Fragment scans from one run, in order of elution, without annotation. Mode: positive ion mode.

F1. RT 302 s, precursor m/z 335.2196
strong (>30%): 335.2162 333.2068
medium (5-30%): 333.1630 317.2732 317.2073 268.1200 259.1722 230.1472 228.1039 219.1233 201.0853 196.1180 173.1094 165.0947 141.0394 138.0825 132.0822 123.0878 111.1193 109.0635 95.0831 93.0758

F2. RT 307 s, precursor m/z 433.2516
strong (>30%): 433.2558
medium (5-30%): 431.2363 417.2675 415.2825 415.2317 345.2035 276.2340 245.1341 227.1277 217.1179 203.1003 193.1198 173.0965 165.1262 139.0724 135.0829 125.0970 97.0648
weak (<5%): 341.7092 229.1196 161.1313 123.0759

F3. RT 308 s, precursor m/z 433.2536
strong (>30%): 433.2557
medium (5-30%): 431.2421 417.2775 415.2482 403.2460 333.1655 291.1570 259.1721 245.1359 241.1976 227.1283 202.1523 189.1160 155.1092 147.0783 125.0977 109.0655 99.0504 97.0687
weak (<5%): 377.2352 247.1746 125.0573

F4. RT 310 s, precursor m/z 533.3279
strong (>30%): 531.2926 518.3150 516.3262 515.3224 388.2412 387.2392 379.2083 373.2186 369.2244 359.2414 355.2126 345.2273 329.1682 249.1468 245.1358 228.1300 227.1269 217.1418 189.1115 171.1018 125.0937 83.0869

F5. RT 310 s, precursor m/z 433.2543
strong (>30%): 433.2573
medium (5-30%): 431.2437 416.2374 413.2306 389.2469 381.2360 377.2354 353.2134 335.2610 335.1824 292.1605 291.2793 291.1521 269.1594 209.1187 191.1001 177.0886 149.1155 149.0941 133.0616 99.0433 95.0909

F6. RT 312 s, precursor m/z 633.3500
strong (>30%): 633.3537 631.3357 615.3342 595.3152 427.2269 415.2249 413.2184 351.2094 245.1372 227.1246 167.1049
medium (5-30%): 613.3329 597.3219 459.2559 419.2406 309.1637 263.1287 213.1103 199.1474 189.1190 171.0970 159.1205

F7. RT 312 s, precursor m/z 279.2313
strong (>30%): 277.1764 261.2227 194.0796 191.1109 188.1624 183.0382 175.1529 173.1391 167.1454 166.1201 164.1092 149.0252 137.1295 127.1110 121.1034 119.0857 111.0845 99.0808 95.0817
medium (5-30%): 223.0932 148.1096 105.0668

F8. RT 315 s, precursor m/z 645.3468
strong (>30%): 645.3514 643.3785 643.3284 629.3451 627.3335 591.3109 459.2477 457.2402 421.2188 401.2260 387.2347 369.2257 359.1848 265.1427 245.1423 243.1197 227.1308 213.1128 171.0994 133.1032 125.0954 123.0812

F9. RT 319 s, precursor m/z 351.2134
strong (>30%): 351.2140
medium (5-30%): 349.2048 334.7117 334.2366 333.2053 311.1333 291.1917 289.2182 273.1781 212.1492 211.0912 199.0956 190.1139 177.1327 173.0911 151.1105 147.0784 138.1269 137.0978 133.1019 123.0790 119.0852

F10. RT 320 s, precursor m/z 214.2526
strong (>30%): 214.2520
medium (5-30%): 195.1412 155.1063 153.0867 143.9941
weak (<5%): 211.1340 204.8779 199.0971 197.1886 197.1512 197.1160 193.0978 179.1405 167.1427 157.9507 155.9805 151.1104 127.0339 110.0990 109.0626 99.0730 83.0375

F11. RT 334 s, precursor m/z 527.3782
strong (>30%): 527.3718 525.3262 510.3237 509.3205 508.3411 507.3850 471.3436 415.2574 385.2208 339.2232 243.1687 227.1311 221.1555 157.1556 153.0925 141.0902 135.0821 133.0854 125.0950 99.0428 97.1000 89.0570

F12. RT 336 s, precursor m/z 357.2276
strong (>30%): 357.2306 355.2801 355.1802 295.2199 279.1963 259.2462 213.1102 201.1588 198.1167 175.0973 157.0693 111.0818 109.1035
medium (5-30%): 321.2389 307.2394 279.2362 249.1418 169.1234 166.0936 157.0858 127.1103 107.0873

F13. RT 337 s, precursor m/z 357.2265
strong (>30%): 355.2800 355.2623 355.2377 339.2581 339.2224 295.2287 287.1918 285.1112 280.2408 279.2264 269.2346 245.1319 221.1942 207.1407 181.1215 167.1065 165.0549 157.0886 127.1115 109.0999 101.0758 93.0701

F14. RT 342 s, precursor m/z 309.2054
strong (>30%): 307.1884 293.2597 293.2125 293.1472 291.1934 273.1819 257.1950 222.0849 216.1554 210.1214 195.1366 193.1228 187.1130 163.0733 158.1032 154.0623 149.0947 141.0867 133.0975 131.0807 121.0238 99.0803

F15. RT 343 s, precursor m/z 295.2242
strong (>30%): 295.2239 279.2301 279.1916 277.2176 277.1790 259.1998 241.1945 231.2100 231.1193 198.0772 177.1688 175.1459 167.0915 147.1177 135.1161 123.0436 121.1011 109.1052 99.0769 95.0831 91.0575 83.0876

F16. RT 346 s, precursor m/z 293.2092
strong (>30%): 293.2092
medium (5-30%): 277.2058 276.1998 275.7058 275.2053 260.1302 231.2181 209.1198 190.1269 189.1403 179.1038 158.0992 153.1063 147.0881 123.1143 121.0987 121.0648 111.0848 109.0647 107.0897 98.0093 89.0580

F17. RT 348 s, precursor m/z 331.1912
strong (>30%): 331.1935 329.1633 314.1844 313.1846 253.2105
medium (5-30%): 313.2845 277.2129 276.1844 272.1848 271.2314 257.0927 235.2085 204.1073 195.1114 141.0582 137.1323 129.0721 122.0906 122.0730 121.0953 95.0837 91.0518

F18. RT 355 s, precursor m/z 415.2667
strong (>30%): 415.2665
medium (5-30%): 413.2227 396.3115 382.2874 323.2562 287.1345 207.1064 175.1478 148.1097 147.1122 135.1177 133.0986 119.0837 107.0813 95.0879
weak (<5%): 398.2772 355.2101 313.1776 258.1108 227.1318 165.1238 143.0700

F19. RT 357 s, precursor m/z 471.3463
strong (>30%): 471.3413 469.3293 453.3332 451.3106 435.3293 367.2022 313.1790 312.2356 271.2303 249.1760 241.1547 225.1711 207.1335 169.1263 159.1132 137.1294 137.0590 123.0817 111.0796 109.1010 97.1033 95.0858

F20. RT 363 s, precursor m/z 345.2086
strong (>30%): 345.2065 328.2112 327.2448 327.1977 241.2410 240.1584 235.2420 223.2033 216.1874 190.1203 181.1177 177.1620 167.0993 166.1256 165.0344 133.1009 123.1197 123.0415 105.0666 97.1021 91.0519 81.0674

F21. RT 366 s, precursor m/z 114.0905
strong (>30%): 114.0895
medium (5-30%): 102.5079 97.0649

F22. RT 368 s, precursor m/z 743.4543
strong (>30%): 707.4344 415.2300 293.2132 245.1365 227.1255 189.1120 171.1042
medium (5-30%): 741.4916 741.4424 607.3448 570.3358 555.3439 519.3407 455.2584 437.2549 399.2365 397.2233 275.2030 228.1317 193.1233 137.0962 119.0889

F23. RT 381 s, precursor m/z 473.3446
strong (>30%): 473.3470
medium (5-30%): 471.3420 470.3228 458.3293 457.3279 456.3592 455.3583 454.2948 453.3072 439.3503 437.3496 382.2101 369.3274 323.1922 294.1791 241.1579 226.1717 199.1086 169.0997 151.0739 121.1052 111.0817

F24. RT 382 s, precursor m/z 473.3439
strong (>30%): 473.3459
medium (5-30%): 471.3433 471.2983 457.3419 455.3329 440.3188 411.3326 409.3054 311.2088 235.1691 223.1293 209.1486 199.1569 197.0952 193.1160 185.1344 175.1111 167.1457 150.0615 121.1042 96.0881 93.0696

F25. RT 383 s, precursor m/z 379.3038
strong (>30%): 379.3023 377.2232 359.2226 341.2106 240.1522 239.1471 195.1163 177.1127 161.1322 133.0844 89.0575
medium (5-30%): 332.1886 317.2562 283.2433 221.1411 216.1377 199.1428 181.1230 153.0988 145.0984 141.1669 135.0784

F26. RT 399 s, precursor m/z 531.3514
strong (>30%): 531.3572 529.3646 529.3123 513.3369 403.2349 387.2367 371.2427 343.2464 201.1468 147.1156 127.1131 125.0931 97.1003 89.0596
medium (5-30%): 493.3420 369.2247 347.7152 247.2049 245.1431 227.1276 226.0671 107.0849

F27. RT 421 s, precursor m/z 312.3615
strong (>30%): 312.3623
weak (<5%): 309.1063 297.2543 294.2501 293.1724 270.2010 265.2522 264.2796 223.1380 198.1571 197.1567 183.1396 168.1546 133.0996 125.0618 123.1187 111.1172 109.0647 99.0869 96.0530 95.0824 91.0568

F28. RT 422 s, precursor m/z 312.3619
strong (>30%): 312.3619
weak (<5%): 299.1219 296.2646 295.2014 293.2814 293.2465 278.2270 274.1599 265.2794 239.2455 215.1278 211.0966 197.1491 187.1687 177.1267 171.1377 169.1280 127.0766 123.1159 95.0816 95.0483 76.0396

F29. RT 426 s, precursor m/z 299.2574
strong (>30%): 299.2607 297.2431 281.2564 279.2296 264.2238 263.2350 245.2244 239.2345 221.1974 193.1590 190.0959 181.1580 179.1439 159.1199 151.1533 127.1125 123.1173 111.1161 109.1009 97.1001 95.0847 93.0721

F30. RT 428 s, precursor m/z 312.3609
strong (>30%): 312.3626
medium (5-30%): 277.2462 225.2288 175.1009
weak (<5%): 293.2437 293.2108 290.1988 273.2165 237.0880 199.1622 189.1694 181.1155 151.0741 149.1062 135.1182 121.0986 113.0602 111.1238 107.0829 100.1149 95.0834 85.1029

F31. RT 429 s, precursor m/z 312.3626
strong (>30%): 312.3626
medium (5-30%): 302.1750 95.0844
weak (<5%): 295.2702 289.6841 279.1634 278.2534 266.2488 260.1916 254.2452 253.2129 225.2192 214.2135 203.1802 195.1369 192.1436 183.1222 181.1288 135.1180 125.1315 113.1278 83.0902

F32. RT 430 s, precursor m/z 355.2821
strong (>30%): 355.2809
medium (5-30%): 353.2201 338.2974 337.2715 332.3054 322.1783 280.2740 279.2290 263.2350 245.2219 207.1870 183.1411 183.1024 172.1251 165.1637 165.0961 152.1561 141.1271 113.1321 99.0950 99.0800 97.1043

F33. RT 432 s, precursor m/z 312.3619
strong (>30%): 312.3613
medium (5-30%): 300.1788 296.2939 293.2522 271.1467 267.1578 260.2436 243.2124 229.1625 225.1892 225.0878 223.1622 195.1118 193.1949 187.0792 171.1183 137.1359 135.1146 133.1011 127.1115 83.0883 76.0752

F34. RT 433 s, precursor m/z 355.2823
strong (>30%): 355.2805 263.2313 100.0747
medium (5-30%): 353.1942 336.2913 335.2953 331.3004 299.1219 281.1461 267.1997 245.2201 239.1244 220.0898 133.1088 127.1102 121.1052 118.0830 109.1012 107.0878 101.0698 95.0843 93.0720

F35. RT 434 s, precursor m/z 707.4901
strong (>30%): 707.4919 705.4174
medium (5-30%): 704.5386 703.4496 691.4828 652.4491 546.4324 529.4207 497.3148 487.3081 399.2284 337.2116 177.1373 175.1329 171.1080 159.1198 156.1520 154.0862 125.0965 111.0858 88.0476 85.0844

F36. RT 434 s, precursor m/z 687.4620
strong (>30%): 687.4575 685.4406 684.4641 669.4645 667.4391 666.4417 652.4510 651.4451 481.3514 481.2966 437.3408 436.3188 415.2321 405.2851 397.2192 383.2211 229.1532 227.1259 185.1344 181.1205 171.0992 109.0990

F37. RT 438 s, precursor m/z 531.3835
strong (>30%): 531.3841
medium (5-30%): 529.3549 528.4106 517.3713 513.3495 512.3805 511.3950 511.3578 487.3229 387.2478 385.1732 275.1676 261.1498 235.1307 191.1786 189.1238 177.1346 161.1348 147.1267 121.1075 114.0939 105.0740

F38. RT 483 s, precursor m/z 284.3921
strong (>30%): 209.2576 200.2368 199.2364 181.2230 177.2236 157.1801 141.1804 139.1583 137.1781 135.1611 129.1320 125.1372 123.1579 121.1418 111.1148 107.1224 102.1258 101.0948 95.1188 91.0892 89.0924 88.1051

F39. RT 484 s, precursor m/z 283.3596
strong (>30%): 283.3562 199.2333 195.2424 192.1793 185.2136 181.2214 177.2229 167.2011 163.2043 153.1780 150.1864 149.1823 139.1579 135.1649 125.1432 111.1182 102.1263 97.1321 97.1122 95.1182 88.1056 83.1153

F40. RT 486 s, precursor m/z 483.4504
strong (>30%): 483.4506
medium (5-30%): 481.4340 189.1390 171.1300 125.1165 97.1146
weak (<5%): 481.8896 467.4657 445.4424 362.2953 289.2802 245.1991 239.2789 227.1616 210.1519 177.1402 166.1166 143.1281 135.1075 124.1049 107.1037 89.0753

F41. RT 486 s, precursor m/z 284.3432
strong (>30%): 284.3429
medium (5-30%): 266.3046 265.2987 265.1858 247.2824 168.1759 163.1780 139.1367 135.1377 109.0482 97.1155 97.0817
weak (<5%): 239.1195 228.2485 214.2600 189.1604 170.1231 165.1906 143.1685 129.1175 111.0987 83.1007

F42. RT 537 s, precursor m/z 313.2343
strong (>30%): 313.2359
medium (5-30%): 311.2184 203.1436 173.1387 130.1613
weak (<5%): 311.2447 311.1273 310.2862 296.1594 277.2272 272.1136 269.1408 255.7216 255.2259 253.2827 251.1988 240.1530 149.0335 139.9935 120.9864 109.0588 97.0613

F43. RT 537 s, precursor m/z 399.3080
strong (>30%): 399.3080
medium (5-30%): 397.3511 243.1073 129.0534
weak (<5%): 397.4598 384.3633 381.3192 379.3412 299.1607 276.2912 245.1419 243.1972 213.1530 193.1952 181.1985 163.1046 159.1177 145.0606 137.1384 133.1036 121.0433 97.0985

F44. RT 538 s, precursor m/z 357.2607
strong (>30%): 357.2617 355.2802
medium (5-30%): 303.1594 173.1310 107.0696 95.0835
weak (<5%): 355.2259 353.8822 340.1873 339.2968 338.3462 337.1835 330.1494 323.2180 321.2161 321.1733 313.2104 277.0222 245.1545 219.0036 205.1178 139.9889

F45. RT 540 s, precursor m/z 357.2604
strong (>30%): 357.2603 355.2811
medium (5-30%): 338.3467 114.0603 107.0719
weak (<5%): 355.2409 355.2110 355.1617 354.7090 343.2153 313.1223 285.2755 258.1691 241.1461 226.0616 198.1927 127.1106 127.0770 125.0813 113.0582 96.0864 87.0433

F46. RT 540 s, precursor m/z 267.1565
strong (>30%): 267.1567
medium (5-30%): 250.1067 249.1411 240.0822 233.0707 225.1180 221.1416 209.1002 208.0953 186.1121 175.0063 172.0970 165.1115 155.1029 143.1086 101.0578
weak (<5%): 265.1441 194.0749 151.1085 126.0593 109.0982 95.0854

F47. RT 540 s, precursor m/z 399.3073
strong (>30%): 399.3083
medium (5-30%): 397.3405 394.7811 324.1299 94.0646
weak (<5%): 397.3781 397.2450 396.3311 381.3332 381.1894 369.2747 341.1889 325.2369 299.1675 295.3013 259.2403 201.1734 199.0417 172.1357 145.1085 129.0545 101.0641

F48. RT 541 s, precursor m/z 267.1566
strong (>30%): 267.1562 186.1109
medium (5-30%): 265.1651 253.0900 250.1446 249.1487 231.0992 209.1148 208.0985 198.0921 194.0869 189.1246 187.1177 176.1418 172.0988 167.1051 161.1026 158.1013 125.0903 87.0935 87.0427 86.0557

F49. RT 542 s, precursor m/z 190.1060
strong (>30%): 190.1079 149.1380 131.0930 130.0861 90.0477 87.0444
medium (5-30%): 176.1049 174.0898 130.1727 87.9975

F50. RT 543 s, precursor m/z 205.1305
strong (>30%): 205.1335 178.0890
medium (5-30%): 187.1257 187.0931 186.1425 178.1224 163.0945 163.0742 147.1151 146.0752 130.0894 125.0813 122.0801 101.0561 95.1339

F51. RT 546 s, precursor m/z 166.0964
strong (>30%): 166.0959 124.0887
medium (5-30%): 152.0607 150.0620 148.0838 126.1263 126.0660 125.0795 123.0873 112.0480 108.0625 87.0489

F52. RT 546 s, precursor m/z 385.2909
strong (>30%): 385.2914
medium (5-30%): 383.2664 383.2262 383.1990 373.7082 366.2439 325.3589 309.2193 305.3127 283.2578 249.1425 242.1506 209.1205 207.0957 200.1990 195.1372 193.1207 188.0788 177.1617 175.0064 133.0372 95.0878

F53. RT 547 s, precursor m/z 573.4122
strong (>30%): 573.4156 571.4501 570.4390 319.1855 317.1747
medium (5-30%): 571.3656 565.9094 361.2229 331.1688 318.1779 313.2328 286.2166 269.2518 260.2369 252.1767 215.1431 213.1096 177.1114 139.0800 127.1151 117.0906 112.1195

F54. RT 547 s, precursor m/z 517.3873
strong (>30%): 517.3852
medium (5-30%): 515.3853 514.4069 317.1351 283.1407 279.2436 261.1443 255.0197 251.1265 235.1313 234.1204 233.1157 231.1082 195.1367 87.0415
weak (<5%): 478.3482 406.1473 333.2052 211.1608 185.1593 151.1452 114.0603

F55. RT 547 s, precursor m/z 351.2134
strong (>30%): 351.2142
medium (5-30%): 349.1931 349.0965 336.1876 335.2820 334.2948 333.2980 332.2515 290.1720 281.1471 276.1063 251.9684 195.1245 176.9977 151.0890 133.0899 124.0363 100.0494 89.0581 87.0434
weak (<5%): 345.6875 302.1183

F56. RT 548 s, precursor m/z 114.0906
strong (>30%): 114.0905
medium (5-30%): 97.0867

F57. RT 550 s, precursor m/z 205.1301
strong (>30%): 205.1334 178.1172
medium (5-30%): 196.1325 188.0841 179.1331 176.0730 169.0870 165.1153 164.8025 163.0864 130.0827 123.0528 118.0847 101.0620 84.0407

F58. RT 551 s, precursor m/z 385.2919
strong (>30%): 385.2937
medium (5-30%): 383.4378 383.3523 383.3120 383.2026 369.3242 368.2629 365.3881 365.3273 301.1444 281.1269 243.2065 243.0329 213.1065 205.1603 200.0217 171.0991 155.1033 154.1441 152.0974 148.1126 127.0769

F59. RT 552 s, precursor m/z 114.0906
strong (>30%): 114.0912
medium (5-30%): 108.0108

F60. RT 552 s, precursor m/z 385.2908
strong (>30%): 385.2917
medium (5-30%): 383.3130 383.1956 382.9150 367.3481 342.2034 339.3445 338.3331 330.1314 327.0717 310.3180 309.1703 276.2749 267.0966 260.0606 255.1213 240.1223 240.0885 223.1923 213.1909 199.1512
weak (<5%): 366.1869

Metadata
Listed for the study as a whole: Homo sapiens, environmental samples
MS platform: maXis
Preparation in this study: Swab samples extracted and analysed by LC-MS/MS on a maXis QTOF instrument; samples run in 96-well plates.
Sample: material: house floor surface
Project: Amazon skin and environmental samples
